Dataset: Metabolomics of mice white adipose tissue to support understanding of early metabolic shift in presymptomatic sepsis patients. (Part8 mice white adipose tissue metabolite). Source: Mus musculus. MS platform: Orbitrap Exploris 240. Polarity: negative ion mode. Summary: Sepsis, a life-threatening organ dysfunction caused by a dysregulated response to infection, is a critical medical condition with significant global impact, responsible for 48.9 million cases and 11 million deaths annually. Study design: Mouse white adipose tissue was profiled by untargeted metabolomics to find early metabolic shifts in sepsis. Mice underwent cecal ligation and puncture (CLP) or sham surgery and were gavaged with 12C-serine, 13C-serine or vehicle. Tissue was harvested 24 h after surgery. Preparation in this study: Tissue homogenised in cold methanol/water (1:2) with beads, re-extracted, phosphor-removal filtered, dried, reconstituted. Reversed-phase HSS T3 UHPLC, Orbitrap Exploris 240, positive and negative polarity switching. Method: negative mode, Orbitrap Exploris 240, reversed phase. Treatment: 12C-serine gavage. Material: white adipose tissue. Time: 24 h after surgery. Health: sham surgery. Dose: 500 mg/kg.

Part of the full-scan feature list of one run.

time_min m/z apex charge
11.23 186.934 3.7e4 -
11.23 404.954 3.2e4 -
11.23 766.694 3.1e4 -
11.23 321.872 2.8e4 -
11.24 101.981 3.8e4 -
11.24 256.921 3.2e4 -
11.24 321.889 2.8e4 -
11.24 208.923 2.8e4 -
11.25 102.934 8.0e4 -
11.25 182.902 3.8e4 -
11.25 535.807 3.3e4 -
11.25 350.858 3.1e4 -
11.25 330.827 3.1e4 -
11.25 324.846 3.1e4 -
11.25 314.848 3.1e4 -
11.26 223.901 1.3e5 -
11.26 219.951 1.0e5 -
11.26 407.879 3.6e4 -
11.26 235.827 3.5e4 -
11.26 426.103 3.2e4 -
11.26 176.949 3.2e4 -
11.26 114.949 2.8e4 -
11.27 257.920 4.1e4 -
11.28 260.917 5.4e4 -
11.28 324.908 4.5e4 -
11.28 518.831 4.4e4 -
11.28 203.074 3.6e4 -
11.28 608.736 3.2e4 -
11.28 199.894 2.7e4 -
11.29 750.724 3.6e4 -
11.29 343.893 3.6e4 -
11.29 616.768 3.5e4 -
11.29 756.740 3.4e4 -
11.29 450.842 3.3e4 -
11.31 265.148 4.6e4 -
11.31 142.929 3.7e4 -
11.31 606.788 3.0e4 -
11.32 790.696 4.1e4 -
11.32 238.858 3.9e4 -
11.32 187.098 3.7e4 -
11.32 319.890 3.5e4 -
11.32 166.994 3.2e4 -
11.32 480.793 2.7e4 -
11.33 522.777 3.2e4 -
11.33 538.826 2.8e4 -
11.34 146.884 3.8e4 -
11.34 157.863 2.9e4 -
11.35 538.801 4.3e4 -
11.35 384.874 4.1e4 -
11.35 517.779 3.8e4 -
11.35 690.749 3.6e4 -
11.35 594.838 3.6e4 -
11.35 417.850 3.4e4 -
11.35 193.997 3.0e4 -
11.35 146.943 3.0e4 -
11.36 191.932 5.7e4 -
11.36 257.919 4.9e4 -
11.36 318.891 3.8e4 -
11.36 557.871 3.1e4 -
11.36 147.935 3.1e4 -
11.36 237.959 3.0e4 -
11.36 335.881 2.9e4 -
11.36 330.827 2.8e4 -
11.37 748.724 4.6e4 -
11.37 132.923 4.0e4 -
11.37 556.720 3.9e4 -
11.37 355.849 3.4e4 -
11.37 117.000 2.9e4 -
11.38 507.876 4.1e4 -
11.39 89.941 4.7e4 -
11.39 860.678 3.3e4 -
11.39 328.891 3.1e4 -
11.39 290.890 3.0e4 -
11.40 102.934 7.6e4 -
11.40 305.870 3.5e4 -
11.41 330.899 3.9e4 -
11.41 263.866 3.6e4 -
11.43 365.884 4.2e4 -
11.43 104.929 4.1e4 -
11.43 142.929 4.0e4 -
11.43 171.947 3.9e4 -
11.43 251.915 3.5e4 -
11.43 292.883 3.4e4 -
11.43 222.841 3.3e4 -
11.43 197.924 2.8e4 -
11.43 173.876 2.7e4 -
11.44 201.867 4.3e4 -
11.44 284.878 3.9e4 -
11.44 202.929 3.5e4 -
11.44 244.884 2.8e4 -
11.45 294.880 3.9e4 -
11.45 123.911 3.0e4 -
11.46 133.904 4.3e4 -
11.46 204.974 3.4e4 -
11.46 228.897 3.1e4 -
11.46 187.873 2.9e4 -
11.47 320.834 3.3e4 -
11.47 432.181 2.9e4 -
11.47 186.853 2.9e4 -
11.47 553.876 2.9e4 -
